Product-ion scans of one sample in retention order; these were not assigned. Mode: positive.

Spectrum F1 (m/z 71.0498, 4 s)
peak_list:
  - [50.7257, 3]
  - [53.0027, 5]
  - [53.0393, 26]
  - [71.0498, 100]

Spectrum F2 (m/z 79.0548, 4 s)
peak_list:
  - [51.0238, 4]
  - [53.0394, 33]
  - [61.2861, 2]
  - [61.4038, 2]
  - [63.9983, 4]
  - [64.9185, 2]
  - [77.0390, 3]
  - [79.0548, 100]

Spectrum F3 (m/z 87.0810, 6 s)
peak_list:
  - [59.0499, 20]
  - [69.0340, 72]
  - [69.0705, 100]
  - [87.0808, 18]

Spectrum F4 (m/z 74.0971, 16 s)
peak_list:
  - [56.0502, 17]
  - [57.0342, 5]
  - [57.0454, 11]
  - [57.0705, 2]
  - [71.0296, 2]
  - [74.0970, 100]

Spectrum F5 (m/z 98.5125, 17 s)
peak_list:
  - [56.9655, 100]
  - [70.0656, 3]
  - [72.9377, 4]
  - [77.9993, 3]
  - [82.0657, 4]
  - [87.0044, 28]
  - [90.9480, 3]
  - [96.0096, 3]

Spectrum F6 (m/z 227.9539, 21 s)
peak_list:
  - [80.9484, 100]
  - [84.9601, 30]
  - [175.0014, 53]
  - [176.9809, 57]
  - [184.0016, 29]
  - [186.9658, 42]
  - [190.9960, 54]
  - [205.0118, 91]
  - [209.9811, 22]
  - [214.0128, 46]

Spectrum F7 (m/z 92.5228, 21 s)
peak_list:
  - [56.9655, 3]
  - [59.9616, 2]
  - [60.9583, 100]
  - [72.0097, 2]
  - [81.0147, 17]
  - [90.0201, 7]

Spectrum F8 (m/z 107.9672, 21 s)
peak_list:
  - [56.9655, 14]
  - [80.0500, 100]
  - [85.0073, 11]
  - [93.0576, 19]

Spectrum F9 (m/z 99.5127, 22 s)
peak_list:
  - [55.0550, 13]
  - [56.9654, 100]
  - [60.0451, 38]
  - [74.9759, 7]
  - [77.0134, 16]
  - [88.0046, 71]
  - [97.0101, 54]

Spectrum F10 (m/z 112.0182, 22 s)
peak_list:
  - [56.9655, 11]
  - [70.0658, 4]
  - [70.9424, 16]
  - [77.0133, 11]
  - [79.9968, 5]
  - [88.0046, 8]
  - [88.9527, 8]
  - [89.0024, 100]
  - [97.0098, 4]
  - [98.0076, 66]

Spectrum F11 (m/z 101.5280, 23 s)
peak_list:
  - [56.9655, 100]
  - [70.0131, 15]
  - [79.0184, 56]
  - [88.0235, 20]
  - [97.0079, 3]

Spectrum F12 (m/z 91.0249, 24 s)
peak_list:
  - [56.9655, 100]
  - [70.0131, 3]
  - [79.0184, 13]
  - [88.0236, 6]

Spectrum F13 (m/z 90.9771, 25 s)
peak_list:
  - [56.9655, 100]
  - [70.0132, 3]
  - [79.0184, 15]
  - [88.0236, 7]

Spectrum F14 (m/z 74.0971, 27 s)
peak_list:
  - [56.0502, 34]
  - [57.0342, 12]
  - [57.0705, 1]
  - [71.0296, 3]
  - [74.0970, 100]

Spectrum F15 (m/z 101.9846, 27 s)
peak_list:
  - [56.9655, 100]
  - [70.0131, 12]
  - [79.0184, 52]
  - [88.0236, 23]
  - [97.0080, 2]

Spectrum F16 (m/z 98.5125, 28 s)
peak_list:
  - [56.9655, 100]
  - [72.9377, 5]
  - [77.9993, 5]
  - [87.0045, 37]
  - [90.9481, 3]
  - [96.0097, 3]

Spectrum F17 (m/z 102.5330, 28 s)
peak_list:
  - [56.9655, 100]
  - [70.0131, 11]
  - [79.0184, 35]
  - [88.0236, 17]

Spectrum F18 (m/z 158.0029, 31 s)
peak_list:
  - [56.9655, 3]
  - [78.9975, 23]
  - [84.9602, 6]
  - [97.0079, 70]
  - [106.9922, 60]
  - [125.0026, 100]
  - [130.0079, 3]
  - [148.0183, 4]
  - [158.0033, 2]

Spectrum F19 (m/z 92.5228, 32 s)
peak_list:
  - [59.9617, 5]
  - [60.9584, 100]
  - [72.0097, 3]
  - [81.0148, 15]
  - [90.0200, 7]

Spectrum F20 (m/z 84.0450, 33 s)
peak_list:
  - [56.0502, 23]
  - [60.9583, 6]
  - [72.0284, 6]
  - [81.0335, 1]
  - [84.0448, 100]

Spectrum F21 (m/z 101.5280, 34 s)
peak_list:
  - [56.9655, 100]
  - [61.0291, 4]
  - [70.0131, 17]
  - [79.0183, 56]
  - [88.0235, 20]
  - [97.0079, 2]

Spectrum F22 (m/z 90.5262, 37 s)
peak_list:
  - [56.9655, 35]
  - [61.0291, 93]
  - [62.0324, 100]
  - [63.0333, 23]
  - [79.0185, 4]

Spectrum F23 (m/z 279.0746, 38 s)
peak_list:
  - [84.9601, 100]
  - [102.9694, 21]
  - [120.9792, 19]
  - [138.9894, 13]
  - [149.0233, 18]
  - [173.0124, 8]
  - [191.0226, 41]
  - [208.9559, 16]
  - [209.0316, 12]
  - [255.9100, 6]

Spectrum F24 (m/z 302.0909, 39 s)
peak_list:
  - [84.9602, 100]
  - [102.9705, 15]
  - [120.9808, 4]
  - [173.0121, 9]
  - [191.0226, 47]
  - [209.0332, 7]

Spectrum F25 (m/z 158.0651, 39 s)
peak_list:
  - [56.9655, 11]
  - [61.0291, 4]
  - [98.9756, 100]
  - [116.9860, 89]
  - [125.0026, 3]
  - [134.9964, 52]
  - [140.0017, 4]
  - [153.0069, 4]

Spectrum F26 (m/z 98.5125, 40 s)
peak_list:
  - [56.9655, 100]
  - [70.0656, 3]
  - [71.9525, 4]
  - [72.9376, 5]
  - [77.9993, 5]
  - [87.0045, 34]
  - [90.9479, 3]
  - [96.0097, 4]

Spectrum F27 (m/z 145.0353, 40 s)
peak_list:
  - [56.9655, 72]
  - [60.9871, 4]
  - [78.9976, 6]
  - [84.9601, 14]
  - [97.0079, 13]
  - [98.9756, 3]
  - [104.0088, 3]
  - [121.9662, 5]
  - [122.0193, 100]
  - [145.0351, 5]

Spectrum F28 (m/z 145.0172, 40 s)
peak_list:
  - [56.9655, 71]
  - [60.9872, 4]
  - [78.9975, 6]
  - [84.9601, 12]
  - [97.0079, 13]
  - [102.9705, 2]
  - [104.0088, 3]
  - [116.9862, 3]
  - [121.9662, 5]
  - [122.0193, 100]

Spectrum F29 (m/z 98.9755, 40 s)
peak_list:
  - [56.9655, 100]
  - [71.9524, 15]
  - [72.9376, 9]
  - [77.9991, 10]
  - [87.0044, 57]
  - [88.0047, 22]
  - [90.9482, 6]
  - [96.0097, 9]
  - [97.0098, 9]
  - [98.9756, 44]

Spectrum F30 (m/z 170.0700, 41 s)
peak_list:
  - [56.9655, 14]
  - [61.0291, 9]
  - [84.9601, 19]
  - [98.9756, 100]
  - [116.9860, 87]
  - [119.0191, 7]
  - [134.9964, 49]
  - [140.0018, 6]
  - [153.0069, 4]
  - [158.0124, 9]

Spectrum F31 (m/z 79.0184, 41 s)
peak_list:
  - [56.9655, 100]
  - [58.5053, 4]
  - [61.0291, 37]
  - [63.9984, 2]
  - [67.5105, 17]
  - [76.5158, 8]
  - [79.0181, 3]
  - [79.0219, 5]

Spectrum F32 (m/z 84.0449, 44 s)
peak_list:
  - [56.0502, 24]
  - [60.9584, 1]
  - [72.0284, 2]
  - [84.0449, 100]

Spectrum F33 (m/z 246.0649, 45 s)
peak_list:
  - [56.9655, 12]
  - [98.9757, 100]
  - [116.9860, 98]
  - [134.9965, 45]
  - [174.9848, 14]
  - [175.9839, 15]
  - [176.0227, 16]
  - [187.0275, 12]
  - [199.9855, 12]
  - [205.0384, 46]

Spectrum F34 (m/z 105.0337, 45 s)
peak_list:
  - [56.9655, 69]
  - [71.9524, 3]
  - [79.0184, 3]
  - [97.9917, 8]
  - [98.9757, 100]

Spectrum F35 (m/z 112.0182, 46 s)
peak_list:
  - [56.9654, 17]
  - [68.0081, 5]
  - [70.9423, 23]
  - [77.0133, 9]
  - [84.0814, 7]
  - [88.0049, 8]
  - [88.9529, 9]
  - [89.0024, 100]
  - [98.0076, 65]
  - [98.9758, 6]

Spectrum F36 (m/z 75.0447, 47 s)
peak_list:
  - [55.3553, 4]
  - [56.9654, 32]
  - [57.0455, 14]
  - [57.0535, 9]
  - [58.0294, 38]
  - [67.0017, 4]
  - [75.0445, 100]

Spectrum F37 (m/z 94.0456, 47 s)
peak_list:
  - [62.0245, 7]
  - [71.0297, 100]
  - [80.0349, 19]
  - [82.0142, 2]

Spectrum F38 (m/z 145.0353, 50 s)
peak_list:
  - [56.9655, 47]
  - [60.9872, 3]
  - [78.9975, 6]
  - [84.9602, 13]
  - [97.0079, 13]
  - [102.9703, 3]
  - [104.0088, 3]
  - [121.9662, 3]
  - [122.0193, 100]
  - [145.0353, 3]

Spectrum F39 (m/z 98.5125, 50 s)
peak_list:
  - [56.9655, 100]
  - [70.0657, 2]
  - [71.9525, 2]
  - [72.9377, 4]
  - [77.9992, 4]
  - [87.0044, 34]
  - [90.9479, 3]
  - [96.0097, 4]

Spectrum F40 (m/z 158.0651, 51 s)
peak_list:
  - [56.9655, 12]
  - [97.0079, 3]
  - [98.9756, 99]
  - [106.9921, 3]
  - [116.9860, 100]
  - [125.0025, 5]
  - [134.9964, 67]
  - [140.0017, 4]
  - [153.0069, 5]

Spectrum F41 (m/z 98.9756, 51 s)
peak_list:
  - [56.9655, 100]
  - [71.9524, 11]
  - [72.9377, 9]
  - [77.9992, 10]
  - [87.0044, 60]
  - [88.0046, 19]
  - [90.9481, 8]
  - [96.0096, 7]
  - [97.0098, 7]
  - [98.9758, 34]

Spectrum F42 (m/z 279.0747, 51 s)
peak_list:
  - [84.9601, 100]
  - [102.9695, 22]
  - [120.9790, 18]
  - [138.9899, 10]
  - [149.0233, 25]
  - [173.0119, 4]
  - [191.0224, 48]
  - [208.9554, 22]
  - [209.0321, 11]
  - [255.9110, 11]

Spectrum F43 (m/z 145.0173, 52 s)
peak_list:
  - [56.9655, 51]
  - [60.9872, 4]
  - [78.9976, 7]
  - [84.9601, 13]
  - [97.0079, 14]
  - [102.9704, 3]
  - [104.0088, 3]
  - [116.9974, 2]
  - [121.9662, 4]
  - [122.0193, 100]

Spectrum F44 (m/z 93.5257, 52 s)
peak_list:
  - [56.9656, 3]
  - [62.0245, 9]
  - [71.0296, 100]
  - [80.0349, 19]

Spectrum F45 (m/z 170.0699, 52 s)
peak_list:
  - [56.9655, 15]
  - [61.0291, 9]
  - [84.9601, 38]
  - [98.9756, 100]
  - [102.9705, 6]
  - [116.9860, 85]
  - [119.0190, 9]
  - [134.9964, 47]
  - [140.0018, 8]
  - [158.0123, 9]

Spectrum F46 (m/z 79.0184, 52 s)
peak_list:
  - [56.9655, 100]
  - [58.5052, 6]
  - [61.0291, 20]
  - [67.5105, 15]
  - [76.5157, 10]
  - [79.0178, 4]
  - [79.0219, 3]

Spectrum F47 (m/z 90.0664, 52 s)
peak_list:
  - [56.9655, 27]
  - [61.0291, 95]
  - [62.0325, 100]
  - [72.0814, 2]
  - [79.0185, 4]

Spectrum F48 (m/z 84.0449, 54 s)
peak_list:
  - [56.0502, 23]
  - [60.9583, 3]
  - [72.0284, 5]
  - [81.0336, 1]
  - [84.0448, 100]

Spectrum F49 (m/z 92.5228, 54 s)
peak_list:
  - [56.9655, 4]
  - [59.9616, 3]
  - [60.9584, 100]
  - [63.0333, 24]
  - [64.0368, 18]
  - [72.0095, 3]
  - [81.0148, 19]
  - [90.0199, 11]

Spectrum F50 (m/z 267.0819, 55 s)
peak_list:
  - [84.9602, 19]
  - [99.0037, 16]
  - [141.0138, 47]
  - [169.0087, 73]
  - [179.0297, 26]
  - [192.9112, 18]
  - [196.9400, 20]
  - [197.0401, 100]
  - [220.9061, 44]
  - [248.9726, 18]

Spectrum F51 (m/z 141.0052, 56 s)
peak_list:
  - [56.9655, 51]
  - [75.1004, 28]
  - [98.9757, 92]
  - [99.9790, 75]
  - [116.9721, 26]
  - [116.9861, 87]
  - [117.9895, 100]
  - [119.0189, 41]
  - [134.9964, 64]
  - [136.0001, 51]

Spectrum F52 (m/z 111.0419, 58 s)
peak_list:
  - [56.9655, 26]
  - [68.0080, 3]
  - [70.9653, 10]
  - [77.0133, 13]
  - [83.0611, 3]
  - [86.0186, 4]
  - [87.0045, 3]
  - [88.0046, 100]
  - [97.0099, 64]
  - [98.9755, 3]

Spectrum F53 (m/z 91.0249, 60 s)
peak_list:
  - [56.9655, 100]
  - [61.0291, 3]
  - [62.0325, 3]
  - [63.0333, 30]
  - [70.0130, 3]
  - [79.0184, 16]
  - [88.0235, 7]

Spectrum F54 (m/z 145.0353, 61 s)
peak_list:
  - [56.9655, 31]
  - [60.9871, 4]
  - [78.9975, 6]
  - [84.9601, 13]
  - [97.0079, 14]
  - [104.0088, 3]
  - [121.9662, 2]
  - [122.0193, 100]
  - [135.0077, 2]
  - [145.0351, 4]

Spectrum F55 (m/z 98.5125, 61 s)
peak_list:
  - [56.9655, 100]
  - [72.9376, 3]
  - [77.9992, 4]
  - [87.0044, 26]
  - [90.9481, 2]
  - [96.0095, 3]

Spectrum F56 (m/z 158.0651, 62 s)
peak_list:
  - [56.9655, 13]
  - [78.9976, 2]
  - [97.0079, 5]
  - [98.9756, 97]
  - [106.9922, 5]
  - [116.9860, 100]
  - [125.0026, 8]
  - [134.9964, 72]
  - [140.0017, 4]
  - [153.0070, 6]

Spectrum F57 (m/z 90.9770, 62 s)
peak_list:
  - [56.9655, 100]
  - [61.0291, 2]
  - [62.0325, 3]
  - [63.0333, 26]
  - [70.0132, 4]
  - [79.0184, 14]
  - [88.0235, 6]

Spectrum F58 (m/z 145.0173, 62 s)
peak_list:
  - [56.9655, 26]
  - [60.9872, 4]
  - [78.9975, 5]
  - [84.9601, 13]
  - [97.0079, 13]
  - [104.0089, 4]
  - [121.9661, 3]
  - [122.0193, 100]
  - [135.0077, 2]

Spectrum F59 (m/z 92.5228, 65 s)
peak_list:
  - [56.9654, 3]
  - [59.9616, 6]
  - [60.9584, 100]
  - [63.0333, 8]
  - [64.0367, 11]
  - [81.0149, 20]
  - [90.0199, 9]

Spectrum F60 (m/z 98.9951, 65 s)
peak_list:
  - [56.9655, 100]
  - [71.9525, 8]
  - [72.9377, 10]
  - [77.9991, 8]
  - [87.0045, 83]
  - [88.0046, 17]
  - [88.0235, 5]
  - [90.9481, 8]
  - [96.0097, 9]
  - [97.0099, 10]

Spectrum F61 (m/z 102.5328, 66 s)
peak_list:
  - [56.9655, 100]
  - [61.0291, 4]
  - [70.0132, 10]
  - [79.0184, 42]
  - [88.0236, 21]

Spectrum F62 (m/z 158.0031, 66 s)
peak_list:
  - [56.9655, 13]
  - [78.9975, 3]
  - [97.0080, 8]
  - [98.9757, 95]
  - [106.9922, 7]
  - [116.9861, 100]
  - [125.0026, 13]
  - [134.9965, 77]
  - [140.0018, 5]
  - [153.0070, 6]

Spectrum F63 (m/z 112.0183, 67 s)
peak_list:
  - [56.9655, 29]
  - [61.0403, 9]
  - [68.0081, 8]
  - [70.9424, 31]
  - [77.0134, 22]
  - [84.0813, 7]
  - [86.0185, 15]
  - [88.9526, 12]
  - [89.0024, 100]
  - [98.0076, 72]

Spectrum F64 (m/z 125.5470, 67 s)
peak_list:
  - [56.9655, 12]
  - [84.9602, 100]
  - [97.9918, 3]
  - [98.9757, 32]
  - [102.9706, 10]
  - [116.9861, 20]

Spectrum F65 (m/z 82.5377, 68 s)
peak_list:
  - [56.0502, 2]
  - [56.9655, 24]
  - [58.9615, 3]
  - [62.0245, 7]
  - [68.0122, 2]
  - [71.0297, 100]
  - [80.0349, 23]

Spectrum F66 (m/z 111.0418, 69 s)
peak_list:
  - [56.9655, 27]
  - [60.0452, 7]
  - [62.9920, 3]
  - [68.0079, 6]
  - [77.0134, 13]
  - [79.0184, 6]
  - [86.0187, 4]
  - [88.0047, 100]
  - [88.0237, 12]
  - [97.0099, 63]

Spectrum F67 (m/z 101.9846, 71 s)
peak_list:
  - [56.9655, 100]
  - [61.0291, 5]
  - [70.0131, 13]
  - [79.0184, 55]
  - [88.0236, 24]

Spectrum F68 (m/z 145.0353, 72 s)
peak_list:
  - [56.9655, 15]
  - [60.9871, 4]
  - [78.9975, 5]
  - [84.9601, 13]
  - [97.0079, 12]
  - [102.9707, 2]
  - [104.0089, 3]
  - [122.0193, 100]
  - [135.0075, 2]
  - [145.0352, 3]

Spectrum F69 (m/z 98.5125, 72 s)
peak_list:
  - [56.9655, 100]
  - [72.9376, 3]
  - [77.9993, 4]
  - [87.0045, 28]
  - [90.9481, 2]
  - [96.0096, 3]

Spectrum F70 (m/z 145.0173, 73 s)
peak_list:
  - [56.9655, 13]
  - [60.9872, 3]
  - [78.9976, 6]
  - [84.9602, 13]
  - [97.0080, 14]
  - [102.9706, 2]
  - [104.0088, 3]
  - [116.9973, 2]
  - [121.9665, 2]
  - [122.0194, 100]

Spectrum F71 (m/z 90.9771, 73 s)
peak_list:
  - [56.9655, 100]
  - [63.0333, 12]
  - [70.0130, 4]
  - [77.0132, 2]
  - [79.0184, 12]
  - [88.0235, 6]

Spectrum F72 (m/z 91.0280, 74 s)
peak_list:
  - [56.9655, 100]
  - [63.0333, 9]
  - [70.0131, 4]
  - [79.0184, 15]
  - [88.0236, 7]

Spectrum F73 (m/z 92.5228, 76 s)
peak_list:
  - [50.9818, 9]
  - [56.9655, 2]
  - [59.9617, 5]
  - [60.9584, 100]
  - [63.0333, 4]
  - [64.0367, 5]
  - [72.0096, 2]
  - [81.0149, 15]
  - [90.0200, 8]

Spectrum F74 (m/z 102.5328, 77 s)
peak_list:
  - [56.9655, 100]
  - [61.0291, 2]
  - [70.0132, 10]
  - [79.0184, 43]
  - [88.0236, 22]

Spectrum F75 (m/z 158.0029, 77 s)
peak_list:
  - [56.9655, 15]
  - [78.9975, 11]
  - [97.0079, 31]
  - [98.9756, 91]
  - [106.9921, 25]
  - [116.9860, 100]
  - [125.0025, 44]
  - [134.9964, 75]
  - [140.0018, 5]
  - [153.0069, 6]

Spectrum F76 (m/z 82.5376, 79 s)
peak_list:
  - [56.9655, 23]
  - [58.9615, 4]
  - [62.0245, 6]
  - [71.0296, 100]
  - [80.0349, 19]

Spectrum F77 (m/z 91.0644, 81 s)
peak_list:
  - [56.9655, 100]
  - [63.0333, 9]
  - [70.0132, 4]
  - [77.0134, 2]
  - [79.0184, 14]
  - [88.0236, 6]

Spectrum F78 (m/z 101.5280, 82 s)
peak_list:
  - [56.9655, 100]
  - [61.0291, 3]
  - [70.0131, 17]
  - [79.0184, 56]
  - [88.0235, 19]

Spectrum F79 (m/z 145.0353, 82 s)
peak_list:
  - [56.9655, 6]
  - [60.9871, 4]
  - [78.9975, 6]
  - [84.9602, 12]
  - [97.0080, 12]
  - [102.9703, 2]
  - [104.0088, 4]
  - [116.9973, 2]
  - [122.0194, 100]
  - [145.0352, 3]

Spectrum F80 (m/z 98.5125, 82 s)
peak_list:
  - [56.9655, 100]
  - [72.9377, 3]
  - [77.9993, 3]
  - [87.0045, 24]
  - [90.9480, 2]
  - [96.0097, 2]

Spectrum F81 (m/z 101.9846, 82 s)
peak_list:
  - [56.9655, 100]
  - [61.0291, 3]
  - [70.0132, 14]
  - [79.0184, 49]
  - [88.0236, 22]

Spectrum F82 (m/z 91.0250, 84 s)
peak_list:
  - [56.9655, 100]
  - [63.0332, 4]
  - [70.0132, 4]
  - [79.0184, 13]
  - [88.0236, 8]

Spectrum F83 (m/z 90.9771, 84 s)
peak_list:
  - [56.9655, 100]
  - [63.0333, 5]
  - [70.0131, 3]
  - [77.0132, 2]
  - [79.0184, 14]
  - [88.0236, 5]

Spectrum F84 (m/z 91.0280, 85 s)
peak_list:
  - [56.9655, 100]
  - [63.0333, 5]
  - [70.0132, 4]
  - [79.0184, 15]
  - [88.0236, 6]

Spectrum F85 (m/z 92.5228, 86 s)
peak_list:
  - [50.9818, 12]
  - [56.9656, 4]
  - [59.9617, 5]
  - [60.9584, 100]
  - [72.0096, 5]
  - [81.0148, 14]
  - [90.0198, 8]

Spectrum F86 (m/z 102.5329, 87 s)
peak_list:
  - [56.9655, 100]
  - [70.0131, 11]
  - [79.0184, 45]
  - [88.0235, 19]

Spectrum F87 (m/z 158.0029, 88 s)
peak_list:
  - [56.9655, 11]
  - [78.9976, 22]
  - [84.9600, 4]
  - [97.0080, 67]
  - [98.9757, 57]
  - [106.9922, 57]
  - [116.9861, 60]
  - [125.0026, 100]
  - [134.9965, 44]
  - [153.0074, 4]

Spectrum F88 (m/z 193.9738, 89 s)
peak_list:
  - [58.0659, 23]
  - [107.0494, 19]
  - [124.0150, 10]
  - [135.0441, 100]
  - [152.0463, 6]

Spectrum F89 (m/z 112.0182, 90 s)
peak_list:
  - [56.9655, 30]
  - [61.0403, 11]
  - [68.0080, 18]
  - [70.9423, 21]
  - [77.0133, 44]
  - [86.0185, 17]
  - [88.0046, 7]
  - [88.9529, 9]
  - [89.0023, 100]
  - [98.0076, 63]

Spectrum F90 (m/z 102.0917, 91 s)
peak_list:
  - [56.9655, 100]
  - [70.0132, 15]
  - [79.0184, 48]
  - [88.0236, 25]

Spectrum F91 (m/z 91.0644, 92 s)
peak_list:
  - [56.9655, 100]
  - [63.0333, 5]
  - [70.0132, 4]
  - [77.0134, 3]
  - [79.0184, 14]
  - [88.0236, 7]

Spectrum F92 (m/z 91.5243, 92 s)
peak_list:
  - [56.9655, 100]
  - [58.9615, 16]
  - [61.0291, 4]
  - [62.0324, 4]
  - [63.0333, 30]
  - [68.0082, 7]
  - [68.0122, 5]
  - [77.0134, 13]
  - [79.0185, 5]
  - [86.0185, 3]

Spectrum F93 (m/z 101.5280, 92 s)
peak_list:
  - [56.9655, 100]
  - [70.0131, 17]
  - [79.0184, 54]
  - [88.0236, 19]

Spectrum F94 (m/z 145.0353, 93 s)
peak_list:
  - [56.9654, 2]
  - [60.9872, 4]
  - [78.9976, 6]
  - [84.9601, 11]
  - [97.0080, 11]
  - [104.0089, 4]
  - [122.0194, 100]
  - [145.0353, 3]

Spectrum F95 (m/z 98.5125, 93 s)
peak_list:
  - [56.9655, 100]
  - [72.9377, 3]
  - [77.9994, 3]
  - [87.0045, 24]
  - [96.0096, 2]

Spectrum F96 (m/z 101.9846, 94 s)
peak_list:
  - [56.9655, 100]
  - [70.0131, 14]
  - [79.0184, 50]
  - [88.0236, 24]

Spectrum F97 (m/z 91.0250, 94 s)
peak_list:
  - [56.9655, 100]
  - [63.0333, 2]
  - [70.0132, 3]
  - [79.0183, 15]
  - [88.0236, 7]

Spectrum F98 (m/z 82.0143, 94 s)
peak_list:
  - [56.9655, 100]
  - [71.0297, 11]
  - [79.0184, 4]
  - [80.0350, 2]

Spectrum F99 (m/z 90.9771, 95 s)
peak_list:
  - [56.9655, 100]
  - [63.0333, 3]
  - [70.0131, 3]
  - [79.0184, 12]
  - [88.0235, 7]

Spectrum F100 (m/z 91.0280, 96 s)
peak_list:
  - [56.9655, 100]
  - [63.0333, 3]
  - [70.0131, 4]
  - [79.0184, 17]
  - [88.0235, 7]

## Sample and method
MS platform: Q Exactive Plus
State: CA
Material: backyard soil
Method: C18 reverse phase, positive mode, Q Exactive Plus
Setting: city: Ladera Ranch
Extract: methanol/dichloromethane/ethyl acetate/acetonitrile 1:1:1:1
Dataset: Universtiy of Oklahoma USA soils 2019
